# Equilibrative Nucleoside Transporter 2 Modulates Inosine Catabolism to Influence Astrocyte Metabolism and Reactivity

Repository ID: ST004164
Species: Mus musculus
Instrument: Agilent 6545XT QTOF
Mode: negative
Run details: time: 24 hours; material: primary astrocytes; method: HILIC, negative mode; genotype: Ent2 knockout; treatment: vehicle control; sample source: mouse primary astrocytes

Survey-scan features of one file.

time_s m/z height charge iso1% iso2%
335 73.0 8.9e2 - - -
335 338.1 7.7e2 - - -
336 73.0 6.3e2 - - -
336 117.0 7.7e2 - - -
337 185.0 1.6e3 - - -
338 98.9 9.9e3 - - -
339 101.0 1.1e3 - - -
340 191.0 1.2e4 - - -
340 147.0 1.8e3 - - -
340 103.0 7.5e2 - - -
340 363.1 6.1e2 - - -
340 726.2 2.3e3 1 22 -
340 129.0 2.0e3 - - -
340 362.6 1.6e3 - - -
342 403.0 1.5e3 - - -
342 85.0 8.4e3 - - -
343 337.0 6.2e2 - - -
343 59.0 4.2e2 - - -
344 111.0 9.9e3 - - -
344 168.0 3.9e3 - - -
344 242.1 7.0e2 - - -
344 123.0 4.7e2 - - -
344 87.0 1.4e4 1 3 -
344 280.0 4.1e2 - - -
345 112.0 5.6e2 - - -
346 86.0 4.1e2 - - -
349 295.0 2.0e3 - - -
349 192.0 8.1e2 - - -
349 592.1 5.5e2 - - -
349 234.9 4.9e2 - - -
350 294.0 4.7e2 - - -
351 173.0 4.0e2 - - -
353 579.0 1.2e4 1 10 -
353 528.0 9.0e2 - - -
353 588.0 5.8e2 - - -
353 217.0 5.4e2 - - -
354 506.0 6.5e4 1 5 1
354 543.9 1.5e3 - - -
354 196.1 4.6e2 - - -
354 320.1 9.0e3 1 9 -
354 302.1 6.2e3 1 9 -
354 240.1 2.6e3 - - -
354 110.0 1.9e3 - - -
354 426.0 1.0e3 - - -
354 216.1 9.7e2 - - -
355 641.9 3.7e2 - - -
357 85.0 4.4e3 - - -
358 174.9 1.3e3 - - -
359 85.0 4.9e3 - - -
359 234.9 5.7e2 - - -
361 435.1 4.9e2 - - -
361 337.0 3.7e2 - - -
362 436.1 2.3e3 - - -
362 442.0 1.3e3 - - -
362 422.1 7.0e2 - - -
362 294.0 4.0e2 - - -
363 259.0 1.1e3 - - -
365 173.1 6.5e2 - - -
366 154.9 1.0e3 - - -
366 131.1 5.2e2 - - -
367 173.0 9.5e2 - - -
367 165.0 5.6e2 - - -
367 197.0 4.3e2 - - -
369 403.6 8.7e2 - - -
370 483.0 3.6e3 - - -
370 305.6 6.6e2 - - -
370 611.1 3.9e4 1 13 5
370 305.1 2.2e3 - - -
370 649.1 9.0e2 - - -
371 272.1 1.4e3 - - -
371 306.1 1.0e3 - - -
371 633.1 6.3e2 - - -
371 304.1 5.1e2 - - -
371 128.0 4.8e2 - - -
373 462.1 9.1e2 - - -
373 230.5 8.4e2 - - -
374 134.0 4.6e2 - - -
379 79.0 7.5e3 - - -
380 535.1 6.4e2 - - -
381 482.0 1.0e3 - - -
386 145.1 2.2e3 - - -
387 79.0 6.0e3 - - -
388 265.1 4.1e2 - - -
389 522.0 2.3e3 - - -
389 129.0 8.3e2 - - -
389 295.0 6.4e2 - - -
394 176.9 4.2e2 - - -
406 85.0 5.3e2 - - -
408 77.0 1.4e3 - - -
409 194.9 7.5e2 - - -
409 159.1 4.3e2 - - -
412 121.0 2.7e3 - - -
412 116.9 4.2e2 - - -
415 234.0 4.0e2 - - -
425 165.0 7.1e2 - - -
427 62.0 5.1e2 - - -
429 79.0 2.6e3 - - -
432 85.0 5.0e2 - - -
435 79.0 2.3e3 - - -
436 155.9 6.5e2 - - -
